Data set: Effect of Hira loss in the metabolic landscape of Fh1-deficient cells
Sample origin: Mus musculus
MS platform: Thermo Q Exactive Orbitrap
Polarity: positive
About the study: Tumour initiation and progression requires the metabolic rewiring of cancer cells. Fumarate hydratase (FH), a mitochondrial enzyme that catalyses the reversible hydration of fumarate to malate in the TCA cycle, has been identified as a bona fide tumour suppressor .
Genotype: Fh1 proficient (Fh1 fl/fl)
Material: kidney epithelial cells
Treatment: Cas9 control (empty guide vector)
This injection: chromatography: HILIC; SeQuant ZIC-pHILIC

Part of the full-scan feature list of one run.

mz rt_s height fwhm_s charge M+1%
212.176 500 2.4e5 35 - -
188.103 501 1.2e6 16 - -
383.203 501 5.3e5 27 - -
550.708 501 4.1e5 14 - -
212.128 501 3.4e5 14 - -
786.162 501 2.6e5 14 - -
229.118 502 2.4e6 66 - -
187.107 502 1.2e6 71 - -
113.071 502 7.4e5 56 - -
339.620 502 6.0e5 31 - -
111.055 502 5.9e5 51 - -
162.112 502 5.9e5 6 - -
134.081 502 5.7e5 12 - -
126.102 502 4.0e5 30 - -
234.108 502 3.7e5 20 - -
172.097 502 3.7e5 5 - -
388.253 502 2.5e5 36 - -
201.160 502 2.5e5 23 - -
224.127 502 2.3e5 24 - -
106.086 503 1.4e6 16 - -
129.066 503 6.4e5 53 - -
333.168 503 4.0e5 41 - -
336.180 503 3.8e5 48 - -
445.666 503 3.0e5 7 - -
173.092 503 3.0e5 9 - -
172.133 503 2.2e5 14 - -
657.253 504 5.9e5 35 - -
246.133 504 3.4e5 42 - -
407.205 504 2.8e5 6 - -
425.177 506 8.0e5 54 1 30
188.958 506 2.4e5 27 - -
579.277 506 2.3e5 13 - -
251.054 507 4.8e5 12 - -
236.081 507 4.2e5 25 - -
518.114 507 3.0e5 13 - -
206.140 507 2.6e5 10 - -
656.251 508 1.7e6 45 - -
160.097 508 1.0e6 71 - -
344.090 508 8.5e5 13 - -
308.091 508 3.8e5 13 - -
551.209 508 3.1e5 5 - -
99.055 508 2.8e5 8 - -
72.081 508 2.4e5 6 - -
405.199 509 1.2e6 34 - -
385.196 509 3.3e5 10 - -
312.158 509 2.6e5 12 - -
428.275 509 2.5e5 8 - -
237.076 509 2.2e5 16 - -
275.103 510 1.7e6 36 - -
275.134 510 1.7e6 14 - -
148.097 510 8.9e5 13 - -
180.086 510 8.1e5 29 - -
290.134 510 6.2e5 34 - -
461.138 510 5.9e5 31 - -
120.080 510 3.6e5 24 - -
154.086 510 2.7e5 7 - -
286.140 510 2.4e5 25 - -
129.102 510 2.4e5 14 - -
259.092 510 2.3e5 8 - -
146.980 511 8.9e5 71 - -
216.066 511 7.9e5 28 - -
146.081 511 7.2e5 21 - -
122.081 511 5.2e5 17 - -
400.144 511 4.7e5 32 - -
212.129 511 4.5e5 16 - -
109.076 511 3.7e5 23 - -
302.070 511 3.6e5 6 - -
212.114 513 5.4e5 38 - -
168.113 513 4.5e5 9 - -
144.982 514 2.3e6 36 - -
391.101 514 9.7e5 17 - -
212.078 514 8.1e5 33 - -
231.133 514 7.7e5 71 - -
596.215 514 6.8e5 10 - -
193.095 514 5.6e5 31 - -
125.107 514 4.4e5 15 - -
168.076 514 3.9e5 9 - -
169.097 514 3.6e5 8 - -
658.248 514 3.6e5 8 - -
276.106 514 2.8e5 6 - -
578.273 515 6.8e5 47 - -
385.128 515 5.8e5 12 - -
156.077 515 5.0e5 32 - -
601.193 515 4.1e5 8 - -
102.091 515 3.5e5 24 - -
230.121 515 3.1e5 9 - -
297.159 516 4.5e5 15 - -
196.073 516 2.3e5 13 - -
79.021 517 2.2e6 32 - -
161.092 517 2.0e6 15 - -
502.275 517 1.3e6 13 1 14
346.031 517 6.4e5 6 - -
332.156 517 5.8e5 10 - -
120.073 517 5.3e5 10 - -
506.205 517 5.1e5 22 - -
88.112 517 5.0e5 7 - -
439.210 517 4.5e5 22 - -
307.118 517 4.0e5 9 - -
280.121 517 3.8e5 12 - -
86.095 517 3.4e5 10 - -
120.058 517 2.4e5 16 - -
124.999 518 1.2e6 12 - -
203.052 518 6.5e5 27 - -
252.048 518 5.2e5 18 - -
128.070 518 4.4e5 7 - -
213.094 519 2.5e6 59 - -
308.114 519 1.5e6 12 - -
270.148 519 1.4e6 46 - -
602.189 519 1.2e6 28 1 35
468.140 519 7.9e5 17 - -
488.177 519 6.9e5 16 - -
421.199 519 4.0e5 15 - -
258.151 519 4.0e5 3 - -
212.061 519 3.8e5 16 - -
104.107 521 1.3e6 15 - -
385.153 521 1.3e6 13 - -
121.062 521 8.5e5 14 - -
448.063 521 7.9e5 14 - -
446.065 521 6.9e5 16 - -
422.183 521 5.7e5 20 - -
133.061 521 4.7e5 17 - -
487.279 521 4.3e5 12 - -
336.147 521 4.3e5 20 - -
344.227 521 3.3e5 10 - -
390.105 521 3.0e5 16 - -
276.191 522 2.0e6 14 - -
84.044 522 7.2e5 13 - -
380.173 522 7.1e5 64 - -
396.168 522 5.6e5 14 - -
615.260 522 4.5e5 14 - -
196.080 523 6.4e5 8 - -
505.221 523 4.9e5 15 - -
438.178 523 4.8e5 20 - -
362.628 523 2.2e5 21 - -
384.157 523 2.2e5 8 - -
120.069 524 1.0e6 14 - -
702.266 524 6.2e5 13 - -
296.065 525 1.6e6 18 - -
86.095 525 6.0e5 12 - -
149.023 525 5.4e5 10 - -
447.160 526 1.3e6 45 - -
221.018 526 3.5e5 8 - -
104.107 527 2.1e6 7 - -
537.194 527 8.4e5 13 - -
471.192 527 5.4e5 15 - -
258.079 527 4.4e5 10 - -
394.188 527 3.9e5 10 - -
288.143 527 3.7e5 12 - -
139.050 527 3.5e5 12 - -
492.182 529 1.0e6 15 - -
258.144 529 3.1e5 9 - -
258.136 530 7.9e5 8 - -
236.149 530 6.1e5 8 - -
128.082 530 4.4e5 28 - -
386.145 531 8.1e5 38 - -
260.171 531 5.7e5 15 - -
225.134 531 4.9e5 17 - -
187.127 531 4.4e5 15 - -
171.149 532 7.2e5 7 - -
332.005 532 3.8e5 8 - -
302.070 532 3.5e5 10 - -
133.080 533 2.2e6 3 - -
140.011 533 3.9e5 8 - -
343.153 534 2.1e6 10 - -
86.060 534 1.5e6 18 - -
245.080 534 6.2e5 10 - -
258.062 534 6.0e5 9 - -
146.081 534 5.8e5 9 - -
402.143 534 5.7e5 10 - -
88.076 536 1.5e6 29 - -
98.983 536 1.2e6 8 - -
258.083 536 7.5e5 22 - -
196.064 537 6.1e5 6 - -
247.140 538 1.1e6 10 - -
86.095 538 6.6e5 10 - -
114.055 538 5.7e5 8 - -
132.094 539 1.4e6 8 - -
127.021 539 8.8e5 6 - -
376.050 539 8.7e5 9 - -
148.004 539 7.5e5 10 - -
178.123 539 6.2e5 6 - -
143.048 540 2.3e6 10 - -
501.065 540 7.5e5 6 - -
108.011 540 7.4e5 10 - -
127.020 540 6.3e5 11 - -
87.079 541 9.9e5 10 - -
258.003 541 6.5e5 15 - -
325.153 542 1.6e6 9 - -
418.052 542 7.4e5 7 - -
101.069 542 3.5e5 8 - -
90.058 544 2.0e6 6 - -
72.055 544 1.1e6 8 - -
472.265 544 4.5e5 9 - -
416.055 544 4.2e5 14 - -
115.050 545 1.3e6 10 - -
131.082 547 2.0e6 16 - -
91.052 547 8.1e5 6 - -
600.266 548 2.0e6 11 - -
132.060 548 1.4e6 10 - -
520.248 548 8.5e5 7 - -
